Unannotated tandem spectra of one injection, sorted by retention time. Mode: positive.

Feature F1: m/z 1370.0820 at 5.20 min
225.7646[7] | 249.1533[7] | 309.0682[8] | 406.1765[7] | 450.3504[6] | 469.7607[6] | 472.3393[100] | 472.3922[7] | 472.4265[6] | 473.3448[22] | 490.3545[7] | 495.3146[12] | 502.3686[6] | 555.3354[8]

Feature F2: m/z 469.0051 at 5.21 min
130.1054[61] | 144.1364[59] | 157.1185[62] | 158.1510[60] | 171.2016[60] | 173.1633[61] | 176.1465[71] | 187.1676[100] | 237.7398[63] | 250.1378[70] | 254.1331[61] | 254.1775[68] | 293.1934[70] | 321.1812[65]

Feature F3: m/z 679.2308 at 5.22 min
125.8680[75] | 292.0480[82] | 394.0471[81] | 419.2040[70] | 424.8464[68] | 457.2426[79] | 492.4398[82] | 503.5880[82] | 507.1494[81] | 544.1004[93] | 567.9295[84] | 604.5978[70] | 618.0960[96] | 677.4052[100]

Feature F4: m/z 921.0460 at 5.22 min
115.8426[31] | 229.9233[31] | 236.9567[34] | 328.9758[31] | 431.9482[37] | 467.1480[37] | 472.1763[100] | 473.1811[44] | 495.1421[34] | 621.0883[32] | 789.9774[44] | 789.9993[37] | 791.0263[31] | 872.3163[34]

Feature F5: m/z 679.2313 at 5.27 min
158.0871[79] | 253.0636[84] | 284.8781[84] | 303.0954[98] | 304.9346[79] | 400.1066[100] | 431.0504[77] | 433.0527[93] | 452.1408[95] | 497.2917[79] | 503.1809[93] | 518.3841[90] | 566.1372[86] | 568.9537[77]

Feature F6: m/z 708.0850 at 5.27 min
143.0860[57] | 144.0886[22] | 156.9505[16] | 206.1176[100] | 207.1202[26] | 208.1171[17] | 245.0770[30] | 260.1301[50] | 371.1582[20] | 404.1821[87] | 405.1894[42] | 503.2108[29] | 504.2189[30] | 662.3348[16]

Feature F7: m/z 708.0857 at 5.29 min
102.0633[13] | 103.0570[11] | 128.0588[18] | 143.0850[100] | 206.1178[59] | 207.1232[14] | 245.0810[15] | 260.1287[32] | 263.1137[13] | 274.1144[12] | 301.1580[13] | 404.1853[57] | 405.1862[26] | 503.2094[12]

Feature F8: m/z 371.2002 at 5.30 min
211.2020[20] | 221.9209[17] | 236.0809[18] | 249.0365[21] | 259.0412[17] | 260.1251[22] | 268.1859[22] | 268.2634[100] | 269.2625[20] | 270.2792[23] | 278.1227[30] | 287.9633[24] | 308.0006[18] | 346.6569[16]

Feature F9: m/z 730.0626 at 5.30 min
126.0465[78] | 134.1360[63] | 189.0191[62] | 207.0345[65] | 375.0409[56] | 377.0285[71] | 394.1018[75] | 422.8870[56] | 429.1818[79] | 458.7880[78] | 466.1454[63] | 471.1866[54] | 484.2017[100] | 502.1276[54]

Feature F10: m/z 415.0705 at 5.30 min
103.0549[39] | 107.0860[41] | 108.0852[88] | 119.0885[100] | 133.0686[39] | 146.9880[47] | 207.0316[48] | 221.0590[39] | 222.0544[38] | 245.9025[41] | 277.9966[39] | 315.0225[45] | 333.0598[42] | 335.1698[38]

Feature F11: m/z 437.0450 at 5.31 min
97.0614[60] | 107.9634[55] | 161.9266[42] | 170.9746[37] | 235.9164[31] | 240.0675[69] | 243.0929[48] | 249.0340[33] | 259.0835[60] | 303.1224[100] | 304.1191[46] | 313.1961[46] | 377.1840[42] | 418.7440[52]

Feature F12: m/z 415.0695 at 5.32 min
95.8632[8] | 104.1410[8] | 105.0759[13] | 115.0557[11] | 119.0854[100] | 120.0859[10] | 120.9577[7] | 130.0874[13] | 135.0817[13] | 145.0931[8] | 212.9241[7] | 316.3105[12] | 337.2106[8] | 413.3205[13]

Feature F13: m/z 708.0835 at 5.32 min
130.1237[49] | 143.0829[89] | 146.0897[44] | 160.1234[46] | 166.0888[44] | 172.1190[59] | 198.9061[55] | 206.1182[100] | 216.9156[45] | 404.1775[79] | 404.1839[60] | 437.1910[63] | 451.5452[45] | 620.9003[46]

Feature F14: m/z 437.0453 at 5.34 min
102.1078[65] | 144.0904[62] | 167.0033[68] | 173.1310[64] | 189.2386[62] | 213.0897[76] | 230.7391[59] | 302.9471[62] | 303.1136[100] | 304.1261[76] | 305.1346[92] | 318.1184[80] | 356.2280[62] | 379.2317[64]

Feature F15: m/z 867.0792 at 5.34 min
121.8876[2] | 226.9395[2] | 257.8517[2] | 342.8405[2] | 426.0127[2] | 450.1972[2] | 451.3508[3] | 451.9853[2] | 453.1679[100] | 454.1722[34] | 455.1705[14] | 456.1745[5] | 478.8309[3] | 584.1662[3]

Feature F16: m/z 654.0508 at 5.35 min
107.0864[24] | 117.0777[22] | 117.9105[24] | 119.0859[99] | 120.0881[24] | 133.0621[25] | 135.0810[33] | 197.0969[23] | 240.0674[56] | 241.0801[28] | 263.1358[26] | 437.1912[100] | 438.1960[51] | 625.3276[23]

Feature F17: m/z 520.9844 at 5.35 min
119.0869[41] | 149.0588[47] | 195.9530[35] | 200.9943[50] | 255.0374[51] | 264.9695[30] | 298.1786[27] | 309.0397[38] | 404.2226[56] | 412.2167[34] | 437.1899[100] | 438.2146[38] | 460.2484[43] | 498.9853[44]

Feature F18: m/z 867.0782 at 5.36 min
216.9740[2] | 317.0432[3] | 360.7759[2] | 437.1969[3] | 452.6881[2] | 452.8652[3] | 453.0389[3] | 453.1665[100] | 454.1685[30] | 454.8623[3] | 455.1692[11] | 456.1651[3] | 581.7483[3] | 657.8091[2]

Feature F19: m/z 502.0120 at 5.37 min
132.0837[39] | 142.0647[37] | 163.0300[39] | 220.0674[43] | 251.0637[52] | 259.0623[64] | 355.1114[100] | 374.1284[39] | 423.1700[37] | 424.1445[45] | 425.1360[42] | 450.1501[43] | 451.1700[57] | 481.1185[49]

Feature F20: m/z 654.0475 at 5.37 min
119.0861[35] | 136.0841[35] | 147.0727[27] | 181.1486[38] | 192.9747[27] | 240.0602[51] | 244.2141[40] | 323.8767[29] | 437.1909[100] | 451.1642[26] | 458.7545[26] | 520.0581[33] | 548.7890[28] | 590.1117[30]

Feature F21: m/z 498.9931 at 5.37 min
120.0814[64] | 132.0796[100] | 178.0838[37] | 219.0626[78] | 231.0640[44] | 336.0234[42] | 355.1130[94] | 373.1324[37] | 394.1003[62] | 424.1369[100] | 446.1257[57] | 471.1526[38] | 480.0892[79] | 480.1920[68]

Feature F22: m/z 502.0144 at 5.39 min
132.0791[60] | 142.0585[27] | 219.0628[50] | 230.0703[27] | 231.0606[31] | 259.0625[42] | 275.0603[26] | 331.0940[26] | 355.1151[100] | 356.1159[44] | 367.0956[28] | 424.1363[41] | 446.1207[39] | 480.0906[29]

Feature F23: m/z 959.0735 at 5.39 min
132.0805[10] | 160.0746[3] | 206.0808[4] | 219.0646[11] | 231.0655[4] | 259.0601[10] | 315.1215[5] | 378.1328[6] | 424.1385[95] | 425.1421[24] | 426.1459[3] | 480.2011[100] | 481.2046[28] | 482.2056[3]

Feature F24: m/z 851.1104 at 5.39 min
216.9385[5] | 283.9818[7] | 369.2166[6] | 383.9544[6] | 387.0141[6] | 437.1914[100] | 437.2584[7] | 438.2000[40] | 439.1938[12] | 440.2141[5] | 452.2054[6] | 499.0818[5] | 524.1547[9] | 525.1898[7]

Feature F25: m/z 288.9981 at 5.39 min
96.9850[58] | 104.0616[65] | 119.0258[65] | 132.9997[60] | 135.0226[64] | 141.0198[66] | 142.0293[100] | 147.0146[66] | 165.0385[66] | 189.0549[59] | 190.0640[83] | 191.0730[60] | 200.0430[62] | 219.0896[56]

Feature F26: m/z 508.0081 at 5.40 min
130.0666[43] | 132.0811[100] | 134.0070[35] | 188.0420[36] | 189.0465[42] | 200.0384[35] | 219.0630[58] | 221.9446[35] | 259.0734[45] | 277.0716[35] | 379.1356[49] | 423.1408[58] | 424.1406[78] | 468.1716[39]

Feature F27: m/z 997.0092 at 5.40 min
218.0509[45] | 388.3268[32] | 423.1547[34] | 424.1343[33] | 450.1619[37] | 480.0929[100] | 480.2014[36] | 501.1575[36] | 502.1810[71] | 518.1470[38] | 519.1467[39] | 524.1605[78] | 536.1552[74] | 554.1610[74]

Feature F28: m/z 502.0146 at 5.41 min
132.0793[62] | 188.0645[26] | 204.0273[29] | 219.0605[69] | 231.0638[37] | 259.0635[26] | 355.1102[100] | 356.1099[45] | 373.1194[25] | 394.0862[26] | 424.1434[49] | 425.1469[48] | 446.1192[42] | 480.0848[31]

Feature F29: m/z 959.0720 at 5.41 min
120.0815[3] | 132.0803[14] | 206.0802[5] | 219.0643[17] | 220.0683[4] | 259.0596[12] | 315.1211[9] | 378.1354[6] | 424.1382[96] | 425.1417[27] | 426.1431[7] | 480.2001[100] | 481.2044[30] | 482.2078[7]

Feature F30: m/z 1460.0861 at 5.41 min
147.9113[3] | 210.0467[3] | 337.1003[3] | 355.1061[4] | 436.3601[3] | 474.8575[3] | 481.2008[4] | 502.0549[3] | 502.1819[100] | 503.1880[35] | 504.1894[15] | 518.1441[3] | 982.3685[3] | 998.3520[3]

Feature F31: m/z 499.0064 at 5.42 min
132.0789[82] | 156.0940[47] | 218.0452[89] | 219.0632[100] | 236.0535[59] | 259.0659[65] | 355.1114[89] | 356.1094[65] | 424.1362[78] | 446.1205[87] | 462.0858[52] | 474.1590[61] | 480.2034[55] | 482.0844[64]

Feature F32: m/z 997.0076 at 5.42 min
218.0599[42] | 433.0984[66] | 450.1768[46] | 451.1709[68] | 462.1751[41] | 474.2462[38] | 486.1262[38] | 498.0956[49] | 502.1749[47] | 518.1522[41] | 520.1666[55] | 524.1610[100] | 536.1573[72] | 554.1629[62]

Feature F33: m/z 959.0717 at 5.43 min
132.0793[20] | 133.0787[14] | 160.0719[14] | 219.0638[19] | 259.0610[12] | 287.1298[11] | 315.1145[11] | 378.1375[21] | 424.1398[100] | 425.1407[41] | 426.1534[15] | 480.2011[61] | 481.2038[24] | 525.1670[12]

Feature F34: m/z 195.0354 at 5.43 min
95.0483[80] | 119.0824[50] | 121.0291[100] | 134.0717[37] | 149.0561[35] | 150.0638[30] | 155.0465[48] | 167.0735[96]

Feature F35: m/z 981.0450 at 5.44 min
199.0293[19] | 265.9712[23] | 340.0082[22] | 355.0639[29] | 356.1072[26] | 480.1842[36] | 500.1744[21] | 502.1856[100] | 503.1930[38] | 504.1953[22] | 534.8400[22] | 702.1089[20] | 774.4494[21] | 818.0547[20]

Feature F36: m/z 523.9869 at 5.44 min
132.8507[43] | 184.0678[47] | 193.0742[46] | 208.0383[42] | 210.0235[55] | 210.0613[52] | 222.9126[49] | 251.0605[50] | 302.8255[44] | 315.1678[41] | 328.2216[40] | 370.8748[39] | 391.1839[47] | 468.1049[100]

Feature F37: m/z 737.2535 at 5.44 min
107.9684[73] | 182.8213[100] | 220.9350[80] | 294.9256[65] | 317.1531[70] | 437.1855[73] | 468.0860[78] | 522.5255[95] | 545.3999[70] | 545.7490[95] | 548.0479[75] | 570.9594[77] | 644.0887[73] | 735.7425[72]

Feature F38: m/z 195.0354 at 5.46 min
95.0512[57] | 96.0522[29] | 121.0303[100] | 122.0347[24] | 128.0635[42] | 134.1132[21] | 136.0354[19] | 138.9478[20] | 139.0323[23] | 140.0409[44] | 149.0611[19] | 150.0638[29] | 156.0717[22] | 156.9956[30]

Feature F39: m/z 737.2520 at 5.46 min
129.9897[85] | 158.9718[100] | 210.9131[100] | 262.9160[92] | 303.1442[98] | 326.1840[83] | 408.1369[77] | 428.1591[83] | 467.7890[75] | 559.1085[72] | 565.1296[79] | 575.4385[74] | 599.3239[77] | 622.9694[77]

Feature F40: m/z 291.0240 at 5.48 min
128.0612[22] | 133.0996[22] | 147.0824[21] | 161.0609[60] | 161.0968[18] | 175.0715[20] | 176.0837[100] | 177.0824[21] | 189.0824[36] | 204.0833[34] | 205.0778[6] | 213.8441[2] | 217.0737[16] | 263.0863[26]

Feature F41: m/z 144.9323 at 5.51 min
120.0834[52] | 123.9681[100] | 131.9552[26]

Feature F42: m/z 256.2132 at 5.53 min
95.0830[70] | 124.0301[51] | 135.0780[45] | 136.8301[42] | 161.1470[64] | 166.9615[100] | 167.9840[58] | 183.8746[22] | 198.9279[38] | 202.9226[52] | 226.1299[62]

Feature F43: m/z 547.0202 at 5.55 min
111.1106[55] | 143.0827[100] | 144.0853[35] | 145.0761[51] | 156.0219[44] | 176.0841[39] | 187.0988[47] | 194.0211[44] | 201.1040[43] | 202.1129[53] | 230.1103[43] | 301.1169[44] | 302.9050[49] | 545.3676[36]

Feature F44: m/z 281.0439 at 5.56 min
105.0711[30] | 128.8597[32] | 133.0644[100] | 133.1261[8] | 134.0716[27] | 171.9673[38] | 205.0834[47] | 214.0841[48] | 223.0938[28] | 239.0721[28] | 240.9870[25]

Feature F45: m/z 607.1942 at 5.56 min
194.1154[100] | 265.1440[86] | 336.8630[63] | 362.1115[73] | 381.1364[67] | 387.0967[63] | 406.0285[69] | 410.2343[84] | 425.7983[63] | 437.2029[67] | 439.7928[67] | 471.2907[75] | 604.3723[73] | 605.3170[71]

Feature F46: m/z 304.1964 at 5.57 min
147.0895[31] | 155.9474[49] | 167.0390[44] | 197.0659[39] | 210.2257[26] | 212.2331[100] | 213.2422[48] | 215.8672[28] | 220.0631[32]

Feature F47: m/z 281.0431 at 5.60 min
95.0793[41] | 105.0700[29] | 107.0882[31] | 130.9535[36] | 133.0662[100] | 134.0647[27] | 257.1198[41]

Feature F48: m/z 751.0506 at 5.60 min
97.9279[23] | 201.0080[20] | 259.1311[19] | 337.0957[27] | 338.1116[21] | 369.8749[22] | 437.1928[100] | 438.1934[50] | 689.9791[23] | 706.7835[19] | 710.3607[22] | 710.4142[23] | 712.3821[24] | 749.2512[21]

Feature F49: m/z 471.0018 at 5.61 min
137.1378[53] | 177.0520[42] | 197.0965[44] | 253.1745[54] | 266.9879[43] | 269.0733[42] | 311.1139[42] | 314.1191[49] | 337.0602[42] | 337.1405[45] | 349.0291[52] | 354.0992[50] | 367.1622[100] | 393.9875[54]

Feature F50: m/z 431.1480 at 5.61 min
103.0550[80] | 133.0676[84] | 140.9537[93] | 194.0516[82] | 243.0552[55] | 261.0956[71] | 273.0151[100] | 276.1714[60] | 287.2379[78] | 297.1277[69] | 337.1661[64] | 348.2672[65] | 360.0389[93] | 389.0373[58]

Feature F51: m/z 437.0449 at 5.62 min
105.0713[43] | 107.0883[100] | 135.0808[74] | 151.0750[61] | 170.9642[51] | 179.9743[40] | 194.8623[53] | 275.0744[50] | 278.9638[48] | 300.8997[41] | 303.1306[41] | 355.1168[41] | 360.8519[40] | 407.1126[48]

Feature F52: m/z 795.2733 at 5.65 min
146.9640[70] | 175.9546[64] | 262.9867[71] | 288.9133[71] | 324.1667[66] | 331.1014[59] | 343.1309[66] | 357.9007[89] | 374.8946[73] | 437.1901[89] | 457.0974[87] | 634.0808[64] | 692.0089[100] | 735.4774[62]

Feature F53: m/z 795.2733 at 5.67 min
137.1168[63] | 209.0642[79] | 240.9649[59] | 323.1605[56] | 383.3581[76] | 426.1761[76] | 537.3973[100] | 539.1381[66] | 582.0646[60] | 609.7711[71] | 628.3654[75] | 762.3831[57] | 780.9149[72] | 792.8203[57]

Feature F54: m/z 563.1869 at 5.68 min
107.9632[79] | 113.0173[79] | 155.0117[63] | 166.0654[81] | 184.9073[75] | 194.0571[79] | 220.9348[81] | 223.9060[100] | 226.9630[68] | 281.2950[74] | 285.1100[65] | 369.9170[74] | 395.2289[67] | 493.2523[86]

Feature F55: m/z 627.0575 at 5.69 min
120.0793[70] | 188.0685[43] | 231.0646[66] | 259.0592[72] | 287.1202[44] | 296.9973[39] | 310.9458[39] | 315.1203[81] | 332.8535[42] | 394.8734[38] | 434.1953[97] | 462.1801[100] | 525.0996[42] | 591.1617[38]

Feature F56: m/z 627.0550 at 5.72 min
117.0947[55] | 120.0798[55] | 175.0713[45] | 220.9321[50] | 229.1270[50] | 245.9213[45] | 258.1804[69] | 259.0597[100] | 319.7776[50] | 322.2524[49] | 349.0922[54] | 362.3878[50] | 438.6830[47] | 442.2461[53]

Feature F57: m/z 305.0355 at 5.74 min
123.8529[9] | 125.0229[8] | 147.0821[7] | 159.0796[7] | 161.0600[40] | 163.0653[7] | 175.0725[16] | 176.0020[7] | 176.0814[100] | 177.0858[13] | 178.0888[7] | 200.0834[8] | 204.0773[59] | 263.0917[61]

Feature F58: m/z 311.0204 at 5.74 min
137.0211[69] | 142.9359[100] | 213.1385[40] | 227.1248[37] | 258.8970[39]

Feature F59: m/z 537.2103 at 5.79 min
133.9911[64] | 138.0555[100] | 156.9857[76] | 158.9594[72] | 165.0184[78] | 167.1112[71] | 269.0705[88] | 276.9297[78] | 312.1297[62] | 345.1437[76] | 358.1424[71] | 391.1528[91] | 401.2068[81] | 535.3148[64]

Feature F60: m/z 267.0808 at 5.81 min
98.9853[100] | 99.0123[11] | 116.9958[9] | 160.9959[11] | 238.1470[8]

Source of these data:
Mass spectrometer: maXis
Run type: standard
Method: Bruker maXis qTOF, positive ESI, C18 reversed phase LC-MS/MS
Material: natural product library compound MLS001140583
Project: NIH Natural Products Library
